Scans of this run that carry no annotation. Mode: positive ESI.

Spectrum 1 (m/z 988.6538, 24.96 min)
m/z: 513.3411 713.4506 313.1733 841.5149 401.1816 255.0918 601.3444 641.4117 971.6252
Height: 1.000 0.963 0.699 0.098 0.084 0.064 0.037 0.035 0.026

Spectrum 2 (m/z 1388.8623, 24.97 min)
m/z: 913.6630 1113.7378 713.4899 513.3923 313.2188 601.3839 401.3175 455.1767 841.7147 655.4673 1241.8561 1041.7960 801.6831 529.3113 1001.5283 514.0676 729.6754 855.6230
Height: 1.000 0.915 0.810 0.654 0.320 0.175 0.154 0.126 0.112 0.098 0.081 0.077 0.072 0.060 0.043 0.043 0.042 0.030

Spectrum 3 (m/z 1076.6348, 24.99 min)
m/z: 713.4888 913.6711 601.3328 513.3411 801.5443 1041.7406 401.2737 313.2268 929.6249 729.4354 984.8594 1058.7948 455.3269 917.8415 529.3349 255.1559 613.6440 841.5631
Height: 1.000 0.882 0.682 0.667 0.550 0.519 0.487 0.394 0.275 0.268 0.193 0.128 0.110 0.107 0.096 0.079 0.072 0.069

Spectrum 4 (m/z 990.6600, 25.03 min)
m/z: 715.4965 514.3578 714.5089 515.3602 313.2104 314.2205 513.3638 713.4897 315.2206 843.5494 402.1938 401.2253 973.6867 255.1292 842.5870 716.1035 256.1901 403.2648
Height: 1.000 0.802 0.633 0.632 0.573 0.470 0.450 0.193 0.175 0.132 0.078 0.067 0.056 0.055 0.052 0.041 0.033 0.031

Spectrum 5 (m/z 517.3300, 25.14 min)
m/z: 405.2088 404.2060 461.2722 348.1434 349.1455 460.2680 403.2022 347.1400 517.3354
Height: 1.000 0.762 0.398 0.180 0.161 0.152 0.148 0.060 0.056

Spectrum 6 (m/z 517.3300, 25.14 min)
m/z: 460.3141 461.2820 459.3793 404.2356 405.2312 403.2351
Height: 1.000 0.438 0.151 0.068 0.027 0.023

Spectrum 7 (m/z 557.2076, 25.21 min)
m/z: 540.1371 183.1278 340.0039 538.6933 501.4081 297.1528
Height: 1.000 0.140 0.121 0.036 0.027 0.024

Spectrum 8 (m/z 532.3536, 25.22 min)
m/z: 476.2974 475.3010 514.4253 474.3211 515.4213 513.4163 420.2421 391.3065 497.3549 418.1964 291.2200 419.2266 486.4311 411.2426 523.0666 473.3253 489.7665 477.3580
Height: 1.000 0.417 0.217 0.194 0.156 0.083 0.063 0.043 0.043 0.037 0.034 0.032 0.029 0.024 0.022 0.022 0.020 0.020

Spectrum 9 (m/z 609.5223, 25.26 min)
m/z: 281.2326 225.1539 591.3701 553.4401 592.3763 355.1255 263.2867 169.1540 369.2313 573.4712 293.1830 367.2704 155.1160 141.1284 183.2009 574.3937 311.2762 173.1335
Height: 1.000 0.424 0.294 0.263 0.260 0.222 0.206 0.195 0.174 0.152 0.151 0.128 0.126 0.122 0.100 0.096 0.092 0.074

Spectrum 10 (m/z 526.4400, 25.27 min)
m/z: 526.4380 507.4242 271.2826 270.2793 195.1381 508.4269 196.1415 282.1784 281.1750 272.2858 343.2314
Height: 1.000 0.610 0.346 0.277 0.161 0.139 0.107 0.046 0.045 0.035 0.032

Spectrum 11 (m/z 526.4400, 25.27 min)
m/z: 507.4732 508.4716 271.2710 270.2774 195.0957 281.1686 272.2496 282.1585
Height: 1.000 0.237 0.203 0.158 0.028 0.027 0.027 0.025

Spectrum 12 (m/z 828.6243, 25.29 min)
m/z: 314.2968 629.5892 810.5639 643.5999 811.6624 183.9836 628.5687 296.3096 627.7377 517.4301 792.6785 793.6243 687.6602
Height: 1.000 0.418 0.297 0.132 0.072 0.067 0.050 0.036 0.029 0.028 0.028 0.023 0.022

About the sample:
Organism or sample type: Homo sapiens
Acquired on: LTQ Orbitrap Velos
Study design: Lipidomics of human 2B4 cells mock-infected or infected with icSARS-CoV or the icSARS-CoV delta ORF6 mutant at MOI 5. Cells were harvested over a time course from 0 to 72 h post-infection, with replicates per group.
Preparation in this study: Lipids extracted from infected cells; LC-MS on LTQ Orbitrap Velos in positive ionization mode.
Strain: 2B4
Dose: MOI 5
Method: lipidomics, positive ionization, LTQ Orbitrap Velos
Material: cells
Time: 72 h post-infection
Treatment: icSARS-CoV infection
Dataset: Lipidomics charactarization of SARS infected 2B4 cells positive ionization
